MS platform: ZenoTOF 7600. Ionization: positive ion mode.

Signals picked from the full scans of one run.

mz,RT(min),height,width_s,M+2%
1256.329,5.54,2.5e2,1,-
1369.994,5.54,3.7e2,1,-
1355.900,5.54,3.1e2,1,-
1077.286,5.54,2.0e2,1,-
1065.637,5.55,4.8e2,1,-
943.061,5.55,1.8e2,1,-
1160.148,5.55,1.7e2,1,-
746.247,5.55,1.7e2,1,-
932.807,5.55,4.3e2,1,-
1147.376,5.55,3.8e2,1,-
794.052,5.55,2.7e2,1,-
1159.919,5.55,2.5e2,1,-
1065.850,5.55,2.3e2,1,-
1146.913,5.55,1.9e2,2,-
932.684,5.55,6.1e2,2,-
877.937,5.55,5.5e2,2,-
785.523,5.55,3.9e2,1,-
1065.779,5.55,2.5e2,1,-
1370.267,5.55,2.4e2,1,-
1675.436,5.55,3.0e2,4,-
785.471,5.56,3.6e2,1,-
942.748,5.56,2.9e2,1,-
1147.682,5.56,2.6e2,1,-
1077.281,5.56,2.6e2,1,-
1065.706,5.56,4.4e2,1,-
829.162,5.56,4.3e2,1,-
1490.786,5.56,3.5e2,1,-
887.410,5.56,3.1e2,1,-
838.333,5.56,2.2e2,1,-
1076.928,5.56,1.9e2,1,-
877.878,5.56,6.7e2,1,-
994.861,5.56,4.0e2,1,-
785.787,5.56,3.5e2,1,-
1147.143,5.56,3.3e2,1,-
710.998,5.56,1.8e2,1,-
887.587,5.56,1.7e2,1,-
1370.994,5.56,1.7e2,1,-
785.522,5.56,3.8e2,1,-
838.052,5.56,1.8e2,1,-
746.396,5.57,1.8e2,1,-
522.139,5.57,1.7e2,3,-
838.390,5.57,2.7e2,1,-
1005.532,5.57,2.1e2,1,-
829.051,5.57,4.4e2,1,-
942.686,5.57,4.0e2,1,-
828.994,5.57,3.2e2,1,-
994.996,5.57,2.8e2,1,-
1492.090,5.57,2.3e2,1,-
877.761,5.58,5.2e2,1,-
838.220,5.58,3.3e2,1,-
994.526,5.58,2.7e2,1,-
838.277,5.58,2.5e2,1,-
1243.075,5.58,3.3e2,1,-
1147.377,5.58,3.2e2,1,-
877.702,5.58,2.3e2,1,-
754.400,5.58,1.9e2,1,-
785.577,5.58,4.1e2,1,-
829.278,5.58,5.7e2,1,-
829.221,5.58,4.4e2,1,-
1243.324,5.59,2.4e2,1,-
1256.579,5.59,2.0e2,1,-
1146.988,5.59,3.2e2,1,-
994.995,5.59,3.0e2,1,-
785.417,5.59,2.3e2,1,-
1255.992,5.59,2.1e2,1,-
785.469,5.59,4.7e2,1,-
1256.245,5.59,2.5e2,2,-
1160.151,5.59,1.7e2,1,-
994.928,5.59,3.2e2,1,-
785.524,5.59,3.0e2,1,-
838.168,5.59,2.6e2,1,-
1076.851,5.59,2.3e2,1,-
794.105,5.59,2.3e2,1,-
942.936,5.59,2.1e2,1,-
1159.535,5.59,1.8e2,1,-
932.431,5.59,1.7e2,2,-
838.113,5.60,4.0e2,1,-
1507.592,5.60,3.5e2,1,-
785.629,5.60,3.1e2,1,-
1508.095,5.60,2.9e2,1,-
1077.284,5.60,1.8e2,2,-
1656.206,5.60,2.8e2,1,-
1356.262,5.60,2.4e2,1,-
785.786,5.60,2.1e2,1,-
1005.599,5.60,2.0e2,2,-
1508.196,5.60,1.8e2,2,-
1675.435,5.60,3.4e2,1,-
887.528,5.60,2.3e2,1,-
877.703,5.60,2.0e2,1,-
838.168,5.60,2.3e2,1,-
785.575,5.60,2.2e2,1,-
943.001,5.60,2.0e2,1,-
1005.466,5.60,1.9e2,2,-
1242.572,5.61,4.8e2,1,-
1147.530,5.61,2.2e2,1,-
1255.913,5.61,2.2e2,1,-
838.278,5.61,1.7e2,1,-
828.942,5.61,1.7e2,1,-
1159.686,5.61,1.7e2,1,-
785.471,5.61,4.5e2,1,-
1242.658,5.61,3.5e2,1,-
942.750,5.61,3.0e2,2,-
932.869,5.62,3.4e2,1,-
1005.669,5.62,2.6e2,1,-
1508.092,5.62,2.0e2,1,-
877.879,5.62,4.4e2,1,-
994.728,5.62,3.7e2,2,-
1065.852,5.62,2.4e2,1,-
1243.243,5.62,2.3e2,1,-
1675.553,5.62,2.2e2,1,-
1159.765,5.62,1.8e2,1,-
1065.278,5.62,1.7e2,1,-
1065.635,5.62,3.1e2,1,-
878.112,5.62,2.4e2,1,-
932.495,5.62,2.1e2,2,-
794.159,5.62,2.0e2,1,-
1490.787,5.62,3.1e2,1,-
1159.998,5.62,1.8e2,1,-
877.820,5.63,5.0e2,1,-
878.055,5.63,2.4e2,3,-
887.529,5.63,1.9e2,1,-
829.052,5.63,4.1e2,1,-
1147.064,5.63,3.4e2,1,-
838.167,5.63,3.1e2,1,-
1355.990,5.63,2.3e2,2,-
1065.490,5.63,1.7e2,1,-
877.997,5.63,5.0e2,1,-
794.052,5.63,3.3e2,1,-
887.410,5.63,2.7e2,1,-
942.686,5.63,2.4e2,1,-
829.331,5.63,2.3e2,3,-
1657.868,5.63,1.7e2,1,-
829.275,5.63,4.6e2,1,-
828.995,5.63,3.6e2,1,-
1147.530,5.63,3.0e2,1,-
785.526,5.63,2.8e2,1,-
785.418,5.63,2.5e2,1,-
838.055,5.63,2.5e2,1,-
887.290,5.63,2.2e2,1,-
1159.846,5.63,1.7e2,1,-
785.575,5.64,3.6e2,1,-
1657.767,5.64,1.9e2,1,-
1491.288,5.64,7.1e2,1,-
829.109,5.64,6.5e2,1,-
829.162,5.64,5.0e2,1,-
785.682,5.64,3.3e2,1,-
1256.163,5.64,3.2e2,1,-
877.940,5.64,3.2e2,2,-
994.597,5.64,3.1e2,1,-
1147.456,5.64,2.9e2,1,-
942.813,5.64,2.5e2,1,-
887.233,5.64,2.2e2,1,-
942.936,5.64,2.1e2,1,-
1146.912,5.64,1.7e2,1,-
1065.921,5.64,1.7e2,2,-
1160.150,5.64,1.7e2,1,-
932.870,5.64,2.6e2,1,-
932.808,5.65,2.3e2,1,-
793.998,5.65,1.8e2,1,-
785.629,5.65,3.4e2,2,-
838.222,5.65,2.4e2,1,-
932.684,5.65,5.5e2,1,-
829.388,5.65,4.7e2,1,-
877.759,5.65,4.1e2,1,-
1256.412,5.65,3.3e2,1,-
828.941,5.65,2.3e2,1,-
1656.206,5.65,2.0e2,3,-
887.643,5.65,1.8e2,1,-
932.746,5.65,3.8e2,1,-
1005.600,5.65,3.2e2,1,-
1147.145,5.65,3.0e2,1,-
1355.627,5.65,2.7e2,1,-
887.234,5.65,2.0e2,1,-
785.471,5.65,1.9e2,1,-
887.469,5.66,3.9e2,1,-
1147.685,5.66,3.0e2,1,-
1355.715,5.66,2.7e2,1,-
1147.607,5.66,2.3e2,1,-
994.530,5.66,2.0e2,1,-
877.939,5.66,4.5e2,1,-
1674.996,5.66,3.4e2,1,-
1242.742,5.66,2.1e2,1,-
1005.732,5.66,2.1e2,1,-
746.348,5.66,1.9e2,2,-
829.219,5.66,4.3e2,1,-
932.557,5.66,4.1e2,1,-
794.106,5.66,3.6e2,1,-
828.997,5.66,2.2e2,1,-
1243.074,5.66,2.2e2,2,-
1490.785,5.67,3.5e2,2,-
1674.769,5.67,3.4e2,1,-
877.937,5.67,3.4e2,2,-
1507.393,5.67,2.4e2,2,-
942.811,5.67,2.2e2,1,-
1243.242,5.67,1.7e2,1,-
589.039,5.67,1.7e2,2,-
1159.921,5.67,3.3e2,1,-
942.688,5.67,3.0e2,1,-
942.874,5.67,2.6e2,1,-
1065.780,5.67,2.5e2,1,-
1370.359,5.67,1.8e2,2,-
1355.990,5.68,3.1e2,1,-
887.585,5.68,3.1e2,1,-
932.934,5.68,2.8e2,1,-
877.703,5.68,2.7e2,1,-
878.053,5.68,2.6e2,1,-
785.732,5.68,2.5e2,1,-
1508.091,5.68,2.3e2,1,-
816.214,5.68,2.1e2,1,-
1656.094,5.68,1.7e2,1,-
877.879,5.68,5.1e2,1,-
829.051,5.68,4.8e2,1,-
785.471,5.68,2.2e2,1,-
505.098,5.68,2.0e2,1,-
887.409,5.68,1.9e2,1,-
942.999,5.68,1.8e2,1,-
829.109,5.68,2.7e2,1,-
932.807,5.68,2.3e2,1,-
1506.894,5.68,1.9e2,1,-
995.062,5.68,1.8e2,1,-
923.038,5.68,2.2e2,1,-
1674.545,5.68,2.2e2,5,-
1243.406,5.68,1.9e2,1,-
829.329,5.68,1.8e2,1,-
932.430,5.68,1.7e2,1,-
932.744,5.69,4.8e2,1,-
1147.374,5.69,3.7e2,1,-
785.575,5.69,3.6e2,1,-
838.276,5.69,2.3e2,1,-
1147.299,5.69,2.0e2,2,-
1025.487,5.69,1.9e2,2,-
878.056,5.69,3.3e2,0,-
932.683,5.69,3.2e2,2,-
1492.087,5.69,2.6e2,1,-
1355.810,5.69,2.0e2,1,-
1256.076,5.69,2.0e2,2,-
1490.885,5.69,3.7e2,1,-
828.998,5.69,2.4e2,1,-
942.624,5.69,1.8e2,1,-
838.110,5.70,2.6e2,1,-
1065.349,5.70,2.5e2,1,-
923.140,5.70,2.1e2,1,-
1491.990,5.70,1.8e2,1,-
1657.543,5.70,3.1e2,1,-
1355.717,5.70,2.3e2,1,-
839.395,5.70,2.2e2,1,-
838.334,5.70,2.1e2,1,-
923.238,5.70,2.1e2,1,-
994.731,5.70,4.4e2,1,-
1025.598,5.70,2.4e2,1,-
785.787,5.70,1.9e2,2,-
887.351,5.70,2.5e2,1,-
828.941,5.70,1.8e2,1,-
746.297,5.71,3.2e2,1,-
1243.076,5.71,2.7e2,1,-
932.496,5.71,4.4e2,1,-
785.472,5.71,2.2e2,1,-
1657.650,5.71,2.2e2,1,-
1159.842,5.71,1.7e2,1,-
932.557,5.71,3.9e2,1,-
877.761,5.71,3.4e2,1,-
942.749,5.71,2.7e2,1,-
1147.066,5.71,2.2e2,1,-
1507.898,5.71,3.3e2,1,-
942.935,5.71,3.1e2,1,-
669.176,5.71,2.1e2,2,-
741.196,5.71,2.1e2,2,-
1242.574,5.72,3.0e2,1,-
1256.831,5.72,2.1e2,1,-
923.340,5.72,2.0e2,1,-
1077.141,5.72,1.8e2,1,-
1065.849,5.72,1.8e2,1,-
785.577,5.72,3.8e2,1,-
1147.378,5.72,3.2e2,1,-
1356.080,5.72,2.5e2,1,-
1370.816,5.72,2.4e2,1,-
1355.902,5.72,2.1e2,1,-
1370.359,5.72,3.2e2,1,-
942.871,5.72,1.8e2,1,-
994.591,5.72,1.7e2,1,-
829.052,5.73,4.5e2,1,-
1507.795,5.73,3.6e2,1,-
785.523,5.73,2.7e2,1,-
942.749,5.73,2.7e2,1,-
1242.992,5.73,2.4e2,1,-
1507.091,5.73,2.1e2,2,-
887.292,5.73,1.8e2,1,-
994.662,5.73,3.7e2,1,-
1674.768,5.73,3.5e2,1,-
1005.798,5.73,2.4e2,1,-
1159.530,5.73,2.1e2,1,-
1242.491,5.73,2.1e2,1,-
785.734,5.73,2.0e2,1,-
785.682,5.73,2.0e2,2,-
932.495,5.73,2.0e2,1,-
829.219,5.73,4.4e2,1,-
932.624,5.73,3.4e2,1,-
1159.765,5.73,2.0e2,1,-
877.938,5.73,5.3e2,1,-
785.632,5.73,2.9e2,1,-
838.279,5.73,3.2e2,1,-
878.114,5.73,2.0e2,1,-
838.167,5.74,3.4e2,2,-
829.330,5.74,3.0e2,1,-
1065.635,5.74,2.9e2,1,-
1065.568,5.74,2.9e2,1,-
1674.657,5.74,2.7e2,1,-
994.994,5.74,2.1e2,1,-
1355.988,5.74,2.1e2,1,-
932.557,5.74,4.2e2,1,-
932.939,5.74,2.3e2,1,-
1242.739,5.74,2.1e2,1,-
1657.763,5.74,1.8e2,1,-
1160.074,5.74,1.8e2,1,-
887.591,5.74,1.8e2,1,-
1005.598,5.74,2.1e2,1,-
878.056,5.74,2.0e2,2,-
829.108,5.74,5.0e2,1,-
829.272,5.74,4.0e2,1,-
887.412,5.75,4.0e2,1,-
994.862,5.75,3.2e2,1,-
1490.784,5.75,2.3e2,2,-
1005.527,5.75,1.9e2,1,-
1674.991,5.75,5.2e2,1,-
785.627,5.75,3.4e2,1,-
794.052,5.75,2.3e2,1,-
838.000,5.75,2.0e2,1,-
942.934,5.75,2.0e2,1,-
1147.605,5.75,2.2e2,1,-
1675.437,5.75,2.1e2,2,-
942.686,5.75,2.1e2,1,-
829.273,5.76,5.8e2,1,-
1147.145,5.76,2.3e2,2,-
838.168,5.76,2.0e2,1,-
829.385,5.76,1.9e2,2,-
1506.996,5.76,1.7e2,1,-
829.167,5.76,6.2e2,1,-
829.107,5.76,3.8e2,1,-
785.524,5.76,3.2e2,1,-
932.558,5.76,3.6e2,1,-
829.050,5.76,3.6e2,1,-
994.795,5.76,4.1e2,1,-
838.220,5.76,3.5e2,1,-
838.055,5.76,2.1e2,1,-
1356.080,5.76,1.9e2,2,-
1147.298,5.76,1.8e2,1,-
1355.809,5.77,3.0e2,1,-
1256.161,5.77,1.9e2,1,-
877.938,5.77,5.2e2,1,-
1656.764,5.77,3.5e2,1,-
1657.654,5.77,2.8e2,1,-
1242.574,5.77,2.5e2,1,-
994.861,5.77,2.1e2,1,-
505.099,5.77,1.8e2,2,-
785.469,5.77,2.3e2,1,-
1242.990,5.77,2.4e2,1,-
1065.781,5.77,2.2e2,1,-
942.749,5.77,2.1e2,1,-
785.524,5.78,3.7e2,1,-
1065.637,5.78,3.5e2,1,-
829.330,5.78,2.8e2,1,-
1065.710,5.78,3.0e2,1,-
785.678,5.78,2.0e2,1,-
1147.223,5.78,1.8e2,1,-
829.273,5.78,3.0e2,1,-
1147.762,5.78,2.1e2,1,-
1146.991,5.78,2.0e2,1,-
994.795,5.78,1.9e2,1,-
932.685,5.78,5.3e2,1,-
1243.070,5.78,4.2e2,1,-
877.878,5.78,3.7e2,2,-
877.759,5.78,3.7e2,1,-
1147.453,5.78,2.3e2,1,-
785.574,5.78,1.7e2,1,-
829.219,5.79,3.7e2,1,-
1242.656,5.79,2.9e2,2,-
785.473,5.79,2.3e2,1,-
1355.807,5.79,1.9e2,1,-
829.162,5.79,3.6e2,1,-
1242.821,5.79,2.0e2,3,-
838.166,5.80,2.4e2,1,-
785.522,5.80,3.4e2,1,-
877.703,5.80,2.0e2,1,-
1243.159,5.80,1.8e2,1,-
932.746,5.80,4.0e2,1,-
1147.529,5.80,1.7e2,1,-
838.112,5.80,3.5e2,1,-
1147.374,5.80,3.0e2,1,-
887.586,5.80,2.9e2,1,-
1243.242,5.80,1.9e2,1,-
1005.530,5.80,1.9e2,1,-
942.750,5.80,1.7e2,1,-
877.939,5.81,3.3e2,2,-
785.628,5.81,2.6e2,1,-
829.219,5.81,3.9e2,1,-
746.348,5.81,3.2e2,1,-
932.560,5.81,2.9e2,1,-
1491.489,5.81,4.1e2,2,-
932.683,5.81,3.1e2,1,-
838.166,5.81,2.9e2,1,-
